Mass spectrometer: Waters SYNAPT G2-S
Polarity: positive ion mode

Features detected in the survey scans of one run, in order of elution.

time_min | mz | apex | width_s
9.34 | 103.956 | 3.9e2 | 52
9.34 | 787.678 | 3.7e2 | 34
9.34 | 335.167 | 3.5e2 | 44
9.34 | 308.206 | 3.3e2 | 9
9.36 | 483.178 | 2.1e3 | 6
9.36 | 445.222 | 1.0e3 | 6
9.36 | 499.152 | 8.1e2 | 5
9.36 | 355.131 | 7.7e2 | 7
9.36 | 339.158 | 7.1e2 | 10
9.36 | 198.991 | 6.2e2 | 6
9.36 | 717.560 | 5.2e2 | 25
9.36 | 371.104 | 4.5e2 | 10
9.36 | 435.200 | 3.9e2 | 9
9.36 | 687.457 | 3.9e2 | 6
9.36 | 797.627 | 3.7e2 | 25
9.36 | 845.687 | 3.3e2 | 12
9.38 | 675.517 | 3.9e2 | 29
9.39 | 425.409 | 1.5e3 | 6
9.39 | 550.416 | 6.3e2 | 25
9.39 | 823.312 | 5.8e2 | 39
9.39 | 829.660 | 5.5e2 | 27
9.39 | 750.611 | 4.8e2 | 7
9.39 | 337.103 | 3.8e2 | 6
9.39 | 354.285 | 3.7e2 | 41
9.39 | 781.574 | 3.4e2 | 8
9.41 | 368.425 | 6.7e3 | 6
9.41 | 598.628 | 4.6e3 | 9
9.41 | 904.694 | 1.3e3 | 6
9.41 | 758.567 | 7.6e2 | 13
9.41 | 566.388 | 6.7e2 | 17
9.41 | 457.231 | 6.2e2 | 38
9.41 | 857.697 | 5.2e2 | 29
9.41 | 715.542 | 4.8e2 | 17
9.41 | 827.643 | 4.1e2 | 13
9.41 | 719.556 | 3.7e2 | 7
9.41 | 865.670 | 3.6e2 | 19
9.41 | 672.526 | 3.5e2 | 7
9.41 | 575.100 | 3.4e2 | 17
9.44 | 776.620 | 1.6e3 | 10
9.44 | 516.426 | 1.6e3 | 7
9.44 | 817.666 | 1.0e3 | 11
9.44 | 313.273 | 1.0e3 | 21
9.44 | 843.678 | 9.9e2 | 12
9.44 | 801.692 | 8.3e2 | 20
9.44 | 822.757 | 8.0e2 | 10
9.44 | 827.708 | 7.4e2 | 9
9.44 | 808.735 | 7.2e2 | 6
9.44 | 133.064 | 7.2e2 | 5
9.44 | 869.697 | 6.5e2 | 14
9.44 | 829.672 | 6.3e2 | 19
9.44 | 803.655 | 6.0e2 | 12
9.44 | 768.703 | 5.6e2 | 12
9.44 | 839.290 | 5.4e2 | 44
9.44 | 891.664 | 5.4e2 | 16
9.44 | 773.661 | 5.3e2 | 16
9.44 | 903.731 | 5.0e2 | 38
9.44 | 689.530 | 4.9e2 | 37
9.44 | 841.724 | 4.3e2 | 22
9.44 | 801.634 | 4.2e2 | 10
9.44 | 845.673 | 4.2e2 | 10
9.44 | 816.654 | 4.2e2 | 17
9.44 | 794.723 | 4.1e2 | 26
9.44 | 771.644 | 3.9e2 | 14
9.44 | 842.718 | 3.9e2 | 14
9.44 | 825.693 | 3.5e2 | 9
9.44 | 798.557 | 3.2e2 | 27
9.46 | 355.284 | 1.6e3 | 7
9.46 | 776.627 | 1.2e3 | 12
9.46 | 357.211 | 8.3e2 | 10
9.46 | 784.581 | 7.5e2 | 6
9.46 | 836.769 | 6.6e2 | 12
9.46 | 383.315 | 5.7e2 | 7
9.46 | 425.325 | 5.6e2 | 11
9.46 | 733.533 | 5.6e2 | 7
9.46 | 815.712 | 5.2e2 | 8
9.46 | 577.337 | 4.9e2 | 9
9.46 | 853.723 | 4.7e2 | 13
9.46 | 863.642 | 4.7e2 | 12
9.46 | 594.368 | 4.5e2 | 17
9.46 | 583.404 | 4.5e2 | 22
9.46 | 403.110 | 4.4e2 | 10
9.46 | 732.569 | 4.1e2 | 12
9.46 | 706.511 | 3.8e2 | 6
9.46 | 844.692 | 3.8e2 | 15
9.46 | 857.686 | 3.4e2 | 11
9.46 | 483.218 | 3.3e2 | 17
9.46 | 747.568 | 3.2e2 | 9
9.46 | 814.701 | 3.2e2 | 9
9.47 | 818.608 | 2.9e3 | 6
9.47 | 279.093 | 1.9e3 | 261
9.47 | 815.574 | 1.8e3 | 8
9.47 | 830.546 | 1.7e3 | 6
9.47 | 794.597 | 1.6e3 | 16
9.47 | 544.455 | 1.3e3 | 7
9.47 | 327.253 | 1.3e3 | 7
9.47 | 796.737 | 1.2e3 | 7
9.47 | 836.615 | 1.1e3 | 5
9.47 | 818.359 | 8.9e2 | 3
9.47 | 371.162 | 7.2e2 | 8
9.47 | 523.471 | 7.2e2 | 6
9.47 | 537.487 | 7.1e2 | 5
9.47 | 816.594 | 6.9e2 | 27
9.47 | 387.136 | 6.7e2 | 8
9.47 | 551.502 | 6.2e2 | 9
9.47 | 782.720 | 6.0e2 | 15
9.47 | 822.743 | 5.7e2 | 8
9.47 | 848.766 | 5.5e2 | 9
9.47 | 834.752 | 5.2e2 | 26
9.47 | 811.752 | 5.1e2 | 6
9.47 | 665.502 | 4.5e2 | 9
9.47 | 874.783 | 4.1e2 | 16
9.47 | 646.458 | 4.1e2 | 15
9.47 | 484.252 | 4.1e2 | 42
9.47 | 900.796 | 3.9e2 | 5
9.47 | 830.665 | 3.8e2 | 16
9.47 | 149.024 | 3.7e2 | 12
9.47 | 895.711 | 3.7e2 | 19
9.47 | 684.580 | 3.5e2 | 8
9.47 | 920.712 | 3.4e2 | 16
9.47 | 790.639 | 3.4e2 | 29
9.49 | 465.318 | 9.9e2 | 9
9.49 | 578.658 | 7.0e2 | 14
9.49 | 732.594 | 6.7e2 | 10
9.49 | 732.518 | 5.8e2 | 9
9.49 | 865.682 | 5.0e2 | 5
9.49 | 839.281 | 4.9e2 | 12
9.49 | 826.617 | 4.5e2 | 13
9.49 | 694.543 | 3.5e2 | 7
9.49 | 661.497 | 3.4e2 | 11
9.49 | 313.185 | 3.4e2 | 23
9.49 | 813.603 | 3.3e2 | 26
9.49 | 761.603 | 3.2e2 | 17
9.51 | 730.566 | 1.9e3 | 4
9.51 | 774.597 | 1.1e3 | 4
9.51 | 688.474 | 9.5e2 | 16
9.51 | 531.363 | 9.0e2 | 5
9.51 | 770.562 | 8.2e2 | 10
9.51 | 481.292 | 7.6e2 | 10
9.51 | 768.546 | 6.5e2 | 6
9.51 | 677.472 | 5.4e2 | 19
9.51 | 473.307 | 4.7e2 | 9
9.51 | 775.585 | 4.6e2 | 8
9.51 | 724.519 | 4.5e2 | 9
9.51 | 517.333 | 4.4e2 | 30
9.51 | 680.488 | 4.3e2 | 4
9.51 | 729.563 | 4.0e2 | 11
9.52 | 686.540 | 2.7e3 | 3
9.52 | 284.295 | 1.4e3 | 6
9.52 | 777.544 | 6.8e2 | 6
9.52 | 539.381 | 6.5e2 | 16
9.52 | 776.530 | 5.7e2 | 17
9.52 | 815.698 | 5.1e2 | 13
9.52 | 449.267 | 4.4e2 | 26
9.54 | 642.514 | 3.0e3 | 4
9.54 | 691.491 | 4.7e2 | 17
9.54 | 787.612 | 3.7e2 | 8
9.56 | 598.487 | 3.3e3 | 4
9.56 | 733.516 | 1.7e3 | 5
9.56 | 439.425 | 9.6e2 | 5
9.56 | 365.136 | 5.0e2 | 15
9.56 | 438.378 | 4.2e2 | 11
9.56 | 561.361 | 3.5e2 | 38
9.58 | 554.461 | 3.4e3 | 4
9.58 | 510.436 | 2.5e3 | 3
9.58 | 385.235 | 1.3e3 | 7
9.58 | 526.430 | 6.0e2 | 9
9.58 | 414.428 | 5.7e2 | 5
9.58 | 815.656 | 4.9e2 | 10
9.58 | 838.655 | 4.4e2 | 15
9.58 | 337.105 | 3.5e2 | 13
9.59 | 689.489 | 3.7e3 | 4
9.59 | 405.356 | 3.0e3 | 5
9.59 | 962.733 | 1.2e3 | 5
9.59 | 339.287 | 6.9e2 | 6
9.59 | 570.459 | 5.8e2 | 15
9.59 | 383.315 | 5.5e2 | 4
9.59 | 921.732 | 5.4e2 | 13
9.59 | 490.383 | 4.6e2 | 4
9.59 | 776.537 | 4.3e2 | 8
9.61 | 645.463 | 5.4e3 | 3
9.61 | 814.590 | 6.5e2 | 21
9.61 | 917.699 | 5.1e2 | 21
9.61 | 215.126 | 4.2e2 | 33
9.61 | 891.674 | 3.5e2 | 15
9.61 | 187.145 | 3.5e2 | 55
9.63 | 354.284 | 3.6e2 | 6
9.63 | 787.583 | 3.5e2 | 47
9.64 | 601.438 | 6.4e3 | 4
9.64 | 593.420 | 6.7e2 | 6
9.64 | 818.667 | 4.2e2 | 46
9.64 | 823.311 | 3.2e2 | 18
9.66 | 580.428 | 1.3e3 | 8
9.66 | 462.290 | 5.8e2 | 35
9.66 | 704.548 | 4.4e2 | 13
9.68 | 557.412 | 5.2e3 | 4
9.68 | 535.399 | 2.5e3 | 4
9.68 | 304.299 | 8.1e2 | 11
9.68 | 794.589 | 4.9e2 | 9
9.68 | 512.417 | 4.8e2 | 17
9.68 | 776.626 | 4.7e2 | 23
